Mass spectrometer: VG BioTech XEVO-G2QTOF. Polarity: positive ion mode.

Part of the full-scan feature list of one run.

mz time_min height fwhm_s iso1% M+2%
613.184 5.40 5.1e2 1 - -
499.205 5.40 9.7e2 1 - -
317.214 5.40 5.3e2 1 - -
569.226 5.40 5.2e2 2 - -
548.207 5.40 4.4e2 2 - -
201.164 5.40 9.9e2 3 - -
1154.370 5.40 7.1e2 1 - -
691.215 5.40 4.5e2 1 - -
481.177 5.40 4.3e2 0 - -
690.226 5.40 1.5e3 3 38 14
1252.329 5.40 4.9e2 2 - -
500.196 5.40 4.7e2 2 - -
628.164 5.41 7.9e2 2 - -
567.231 5.41 5.3e2 1 - -
177.164 5.41 4.8e2 1 - -
1155.352 5.41 4.8e2 1 - -
1171.360 5.41 1.1e3 4 26 -
219.175 5.41 8.4e2 4 27 -
287.235 5.41 6.8e2 2 - -
301.211 5.41 6.0e2 1 - -
1133.304 5.41 4.5e2 1 - -
1071.382 5.42 1.3e3 2 - -
690.215 5.42 1.1e3 1 - -
1252.310 5.42 8.4e2 2 - -
481.186 5.42 6.2e2 1 - -
495.203 5.42 4.6e2 1 - -
691.232 5.42 4.2e2 0 - -
1133.329 5.42 8.4e2 2 - -
586.231 5.42 9.3e2 3 - -
481.220 5.42 4.4e2 1 - -
1054.362 5.42 1.1e3 1 - -
503.215 5.42 7.8e2 1 - -
628.176 5.42 4.4e2 1 - -
1134.325 5.43 6.0e2 1 - -
678.262 5.43 5.5e2 2 - -
569.230 5.43 4.9e2 3 - -
1055.382 5.43 4.7e2 1 - -
466.270 5.43 4.4e2 1 - -
1252.288 5.43 4.4e2 2 - -
1072.390 5.43 7.4e2 5 - -
481.193 5.43 6.8e2 1 - -
503.208 5.43 5.4e2 2 - -
690.231 5.43 4.7e2 1 - -
667.190 5.44 1.2e3 6 - -
1290.340 5.44 6.4e2 1 73 -
1133.349 5.44 4.4e2 1 - -
491.171 5.44 4.8e2 5 24 -
301.214 5.44 6.0e2 1 - -
763.134 5.44 4.5e2 3 - -
1252.327 5.44 8.8e2 1 - -
287.057 5.44 7.3e2 1 - -
1071.385 5.45 1.3e3 3 - -
567.219 5.45 5.8e2 2 - -
305.247 5.45 4.6e2 1 - -
263.165 5.45 7.7e2 1 - -
628.168 5.45 7.6e2 3 - -
1171.334 5.45 6.2e2 2 - -
547.208 5.46 1.4e3 3 28 -
1055.392 5.46 4.2e2 1 - -
466.260 5.46 9.0e2 1 - -
634.316 5.46 5.5e2 1 - -
1171.358 5.46 1.0e3 1 - -
568.209 5.47 8.1e2 1 - -
1171.379 5.47 6.5e2 1 - -
263.164 5.47 6.3e2 1 - -
494.297 5.47 1.0e3 3 32 -
295.100 5.47 6.3e2 1 - -
1054.369 5.47 1.0e3 2 43 -
317.193 5.47 4.4e2 1 - -
1071.407 5.47 5.2e2 1 - -
530.204 5.47 6.8e2 4 - -
674.244 5.47 4.9e2 1 - -
634.304 5.48 4.9e2 3 33 -
1290.343 5.48 5.9e2 3 - -
1154.367 5.48 6.5e2 1 - -
1133.330 5.48 5.3e2 3 - -
301.215 5.48 6.5e2 1 - -
674.227 5.49 1.0e3 3 40 -
481.186 5.49 5.3e2 4 - -
163.039 5.49 5.8e2 6 - -
249.187 5.49 5.7e2 1 - -
609.150 5.49 5.1e2 1 - -
527.143 5.49 4.7e2 2 - -
1072.366 5.49 4.6e2 1 - -
511.194 5.49 1.4e3 4 - -
1153.373 5.49 1.1e3 1 - -
295.103 5.49 6.5e2 1 - -
500.200 5.49 4.5e2 5 - -
675.229 5.49 4.3e2 1 - -
579.186 5.49 4.5e2 4 51 -
470.297 5.49 4.3e2 2 - -
608.154 5.50 8.7e2 3 - -
579.195 5.50 4.7e2 1 49 -
269.229 5.50 8.4e2 1 20 -
568.232 5.50 5.6e2 1 - -
1251.333 5.50 1.0e3 2 38 -
566.232 5.50 4.8e2 2 - -
1154.339 5.50 7.2e2 1 - -
1170.392 5.51 5.3e2 1 - -
259.208 5.51 5.2e2 1 - -
